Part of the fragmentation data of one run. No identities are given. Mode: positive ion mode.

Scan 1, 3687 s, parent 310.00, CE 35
309.96: 999
281.88: 891
267.89: 410
245.91: 300
243.91: 176
291.98: 123
203.96: 87
201.96: 39
247.02: 32
245.24: 31
293.21: 27
208.90: 25

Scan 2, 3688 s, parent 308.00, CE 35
307.91: 999
279.91: 879
243.97: 544
265.93: 420
201.80: 122
245.02: 76
290.04: 73
207.98: 55
209.08: 45
280.89: 29
222.84: 22
291.00: 19
237.91: 18

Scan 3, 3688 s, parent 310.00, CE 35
309.90: 999
281.91: 949
267.90: 431
245.95: 304
243.99: 163
292.14: 113
203.86: 72
201.93: 49
208.99: 35
208.04: 35
245.27: 35
247.01: 27
293.19: 21
275.21: 21

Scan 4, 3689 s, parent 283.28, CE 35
266.10: 999
248.16: 698
265.25: 183
283.13: 120
247.24: 50
164.01: 38
177.11: 37
150.01: 37
178.13: 35
213.10: 35
148.96: 34
192.07: 34
185.07: 33
134.92: 31
227.19: 31
199.16: 31
152.03: 30
132.92: 29
142.02: 28
135.98: 28
171.09: 25
155.99: 25
137.99: 25
142.92: 23
122.98: 22
127.93: 22
96.91: 21
170.01: 21

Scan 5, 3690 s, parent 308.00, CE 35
307.91: 999
279.94: 859
243.93: 509
265.89: 373
201.89: 114
289.96: 80
245.07: 67
209.06: 39
174.82: 36
280.92: 24
207.97: 24
179.99: 23

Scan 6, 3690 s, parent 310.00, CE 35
309.93: 999
281.83: 918
267.81: 380
245.93: 317
243.88: 166
292.05: 111
203.91: 80
201.95: 46
246.99: 42
293.08: 24
209.06: 24
208.01: 23
244.98: 23

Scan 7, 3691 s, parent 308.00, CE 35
307.95: 999
279.85: 868
243.90: 485
265.91: 396
201.88: 157
290.13: 74
244.94: 71
207.84: 29
174.93: 27
280.98: 27
208.97: 25
215.93: 18

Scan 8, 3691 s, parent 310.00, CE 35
309.91: 999
281.91: 849
267.86: 375
245.89: 340
244.03: 159
292.07: 97
203.93: 83
247.04: 34
201.91: 33
293.18: 27
209.02: 26
207.97: 20

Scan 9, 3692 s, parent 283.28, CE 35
266.10: 999
248.10: 729
283.18: 187
265.06: 165
176.98: 47
185.12: 39
213.15: 36
149.97: 33
192.19: 33
164.05: 32
163.17: 32
225.04: 29
227.13: 29
122.95: 28
156.23: 27
237.05: 27
132.93: 27
199.17: 26
149.01: 26
184.06: 26
94.89: 24
178.16: 24
138.15: 24
169.96: 24
142.96: 23
134.97: 22
135.92: 21
127.96: 21

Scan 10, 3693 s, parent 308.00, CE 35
307.91: 999
279.89: 908
243.92: 560
265.84: 393
201.89: 152
245.07: 70
289.93: 57
208.98: 40
207.92: 31
174.93: 26
290.93: 22

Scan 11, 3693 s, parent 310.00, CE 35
309.86: 999
281.89: 907
267.93: 407
245.91: 405
244.00: 177
292.09: 122
203.81: 88
246.88: 49
201.95: 42
209.00: 32
207.92: 28

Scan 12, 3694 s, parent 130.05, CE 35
129.84: 999
83.79: 271
101.85: 10
111.86: 7
109.96: 7

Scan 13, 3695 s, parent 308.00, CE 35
307.87: 999
279.90: 897
243.97: 521
265.81: 399
201.91: 155
244.95: 80
289.91: 68
207.98: 35
209.01: 35
174.88: 26

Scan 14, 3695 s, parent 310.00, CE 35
309.92: 999
281.94: 871
267.78: 394
245.92: 276
243.91: 181
292.07: 90
203.82: 86
246.90: 52
245.28: 41
201.93: 39
208.10: 27
239.86: 23
224.88: 22
209.07: 18
210.03: 18

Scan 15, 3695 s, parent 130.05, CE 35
129.83: 999
83.85: 255
112.01: 11
109.90: 10

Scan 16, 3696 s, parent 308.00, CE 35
307.90: 999
279.91: 754
243.95: 519
265.89: 336
201.86: 148
290.05: 82
244.98: 72
208.97: 44
207.97: 42
291.05: 27
174.91: 23
180.07: 22
281.05: 16
222.99: 15

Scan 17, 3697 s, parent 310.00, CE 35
309.90: 999
281.93: 865
267.85: 366
245.93: 332
243.92: 155
291.99: 102
203.89: 88
201.90: 42
247.03: 40
245.04: 35
209.04: 26
113.78: 25
208.03: 23
239.78: 20
275.07: 18

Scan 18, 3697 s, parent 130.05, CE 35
129.86: 999
83.82: 283
101.94: 8
111.89: 8

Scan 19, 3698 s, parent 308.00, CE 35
307.89: 999
279.86: 849
243.91: 554
265.78: 397
201.79: 127
290.24: 71
245.03: 63
208.91: 55
207.90: 31
289.32: 22
280.93: 21
174.83: 21

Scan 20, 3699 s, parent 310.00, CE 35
309.90: 999
281.86: 874
267.82: 417
245.92: 290
244.00: 148
292.04: 97
203.89: 92
246.99: 43
201.90: 38
245.31: 36
208.00: 21
113.91: 21
208.97: 20
211.05: 18

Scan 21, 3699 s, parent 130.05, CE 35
129.86: 999
83.80: 245
109.93: 10
121.41: 10
101.98: 8

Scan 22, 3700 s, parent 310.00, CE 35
309.92: 999
281.90: 984
267.81: 388
245.94: 353
243.93: 160
203.85: 105
291.95: 100
247.06: 49
201.85: 34
244.90: 32
208.06: 26
176.98: 24
208.98: 21

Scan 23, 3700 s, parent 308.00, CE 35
307.93: 999
279.88: 850
243.91: 466
265.88: 346
201.93: 113
245.10: 70
289.99: 64
209.10: 48
207.94: 36
174.87: 30
280.95: 21
272.17: 21

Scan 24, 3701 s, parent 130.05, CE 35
129.84: 999
83.82: 263
101.94: 8
111.92: 8

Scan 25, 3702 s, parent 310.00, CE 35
309.92: 999
281.90: 928
267.87: 421
245.98: 349
243.95: 172
291.98: 101
203.79: 72
201.88: 67
247.02: 33
208.92: 33
208.02: 32
245.15: 31
211.06: 24
113.99: 22

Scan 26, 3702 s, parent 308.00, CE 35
307.89: 999
279.97: 894
243.96: 466
265.80: 409
201.90: 154
290.04: 82
245.02: 59
174.85: 41
208.00: 37
208.99: 30
179.99: 23
237.86: 21

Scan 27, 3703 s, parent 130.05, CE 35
129.83: 999
83.82: 271
101.91: 8
111.97: 7

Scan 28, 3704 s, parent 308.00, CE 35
307.92: 999
279.93: 869
243.95: 479
265.88: 396
201.84: 100
289.98: 85
245.00: 70
208.93: 39
207.97: 35
174.89: 34
291.05: 20
281.02: 19

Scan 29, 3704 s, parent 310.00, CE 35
309.86: 999
281.90: 855
267.94: 393
246.01: 333
243.91: 153
292.07: 106
203.94: 72
201.90: 43
209.07: 28
247.03: 27
245.02: 27
207.99: 26
113.95: 23
269.05: 18

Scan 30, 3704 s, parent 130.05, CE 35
129.80: 999
83.78: 271
121.49: 12
111.87: 6

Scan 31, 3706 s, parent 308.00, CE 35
307.93: 999
279.85: 901
243.93: 496
265.82: 390
201.99: 135
290.04: 94
244.91: 66
208.10: 44
209.09: 39
281.01: 19

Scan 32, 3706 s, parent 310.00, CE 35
309.92: 999
281.93: 804
245.89: 335
267.87: 302
243.92: 152
292.05: 110
203.87: 82
247.02: 35
201.99: 34
208.93: 29
293.19: 28
207.97: 27
113.88: 20
177.01: 17

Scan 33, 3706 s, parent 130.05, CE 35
129.86: 999
83.81: 261
111.90: 9
101.91: 8

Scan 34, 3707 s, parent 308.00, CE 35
307.91: 999
279.93: 835
243.93: 480
265.79: 362
201.94: 126
290.06: 103
245.04: 70
208.92: 36
207.92: 36
174.83: 22

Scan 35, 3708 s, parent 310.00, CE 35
309.93: 999
281.90: 898
267.89: 372
245.94: 280
243.97: 155
292.05: 98
203.84: 91
201.87: 42
245.05: 30
208.94: 30
247.06: 28
207.97: 26
210.98: 21

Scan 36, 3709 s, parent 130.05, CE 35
129.80: 999
83.78: 277
102.01: 11
111.95: 8

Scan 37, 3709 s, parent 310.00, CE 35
309.88: 999
281.84: 882
267.82: 347
245.94: 312
243.93: 160
291.93: 105
203.84: 100
201.95: 55
246.96: 53
207.94: 37
208.97: 36
244.97: 26
176.93: 18

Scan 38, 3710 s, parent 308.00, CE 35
307.89: 999
279.85: 840
243.92: 486
265.80: 366
201.86: 143
290.11: 111
244.92: 78
208.08: 30
208.95: 25
280.92: 22
174.99: 21

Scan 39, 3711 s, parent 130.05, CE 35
129.84: 999
83.87: 264
101.88: 11
111.88: 8

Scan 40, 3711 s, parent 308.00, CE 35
307.96: 999
279.88: 859
243.89: 532
265.82: 386
201.81: 111
244.98: 64
290.03: 56
207.98: 39
208.95: 39
174.69: 34
291.05: 18

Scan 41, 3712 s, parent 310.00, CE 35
309.88: 999
281.90: 873
267.85: 365
245.97: 348
243.94: 138
292.09: 99
203.94: 65
201.81: 42
247.05: 40
208.93: 30
245.04: 22
210.13: 22
207.99: 20
291.48: 19

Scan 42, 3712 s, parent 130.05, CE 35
129.79: 999
83.78: 275
111.95: 9
101.95: 7

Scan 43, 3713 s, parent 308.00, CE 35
307.87: 999
279.86: 836
243.93: 482
265.89: 398
201.95: 117
290.06: 81
244.99: 72
209.02: 46
207.95: 43
280.94: 34
174.83: 19
290.97: 18
180.07: 18

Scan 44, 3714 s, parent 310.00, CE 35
309.85: 999
281.85: 924
267.94: 393
245.80: 365
244.00: 170
291.98: 84
203.95: 81
247.00: 50
201.88: 43
208.95: 35
208.04: 29
267.21: 20

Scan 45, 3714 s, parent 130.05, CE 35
129.85: 999
83.81: 255
101.89: 10

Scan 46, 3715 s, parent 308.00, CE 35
307.88: 999
279.83: 880
243.89: 520
265.89: 390
201.91: 151
290.02: 109
245.01: 71
208.91: 42
207.98: 41
180.02: 29
280.80: 20
290.90: 19

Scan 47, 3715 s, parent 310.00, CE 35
309.95: 999
281.90: 922
267.86: 381
245.92: 318
243.91: 157
291.93: 120
203.85: 85
245.24: 46
246.95: 40
201.86: 37
207.95: 28
209.06: 23

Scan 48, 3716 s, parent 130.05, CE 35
129.84: 999
83.77: 260
109.90: 14
121.44: 12
111.87: 9
101.89: 9

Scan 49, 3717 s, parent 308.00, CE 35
307.92: 999
279.87: 789
243.96: 473
265.88: 373
201.91: 128
290.12: 86
244.92: 65
209.02: 41
207.98: 27
280.80: 25
174.86: 17

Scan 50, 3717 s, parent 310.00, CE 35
309.88: 999
281.88: 884
267.87: 383
245.93: 282
243.92: 145
292.04: 114
203.88: 84
245.16: 55
247.06: 44
201.92: 44
208.96: 33
211.06: 24
207.99: 24

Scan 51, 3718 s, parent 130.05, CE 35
129.83: 999
83.82: 263
111.95: 11

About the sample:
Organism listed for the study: Solanum lycopersicum
MS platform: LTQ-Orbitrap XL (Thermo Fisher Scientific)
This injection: tissue: fruit; isolate: KTP001; organism: Solanum lycopersicum; dev stage: stage 3 fruit
Project: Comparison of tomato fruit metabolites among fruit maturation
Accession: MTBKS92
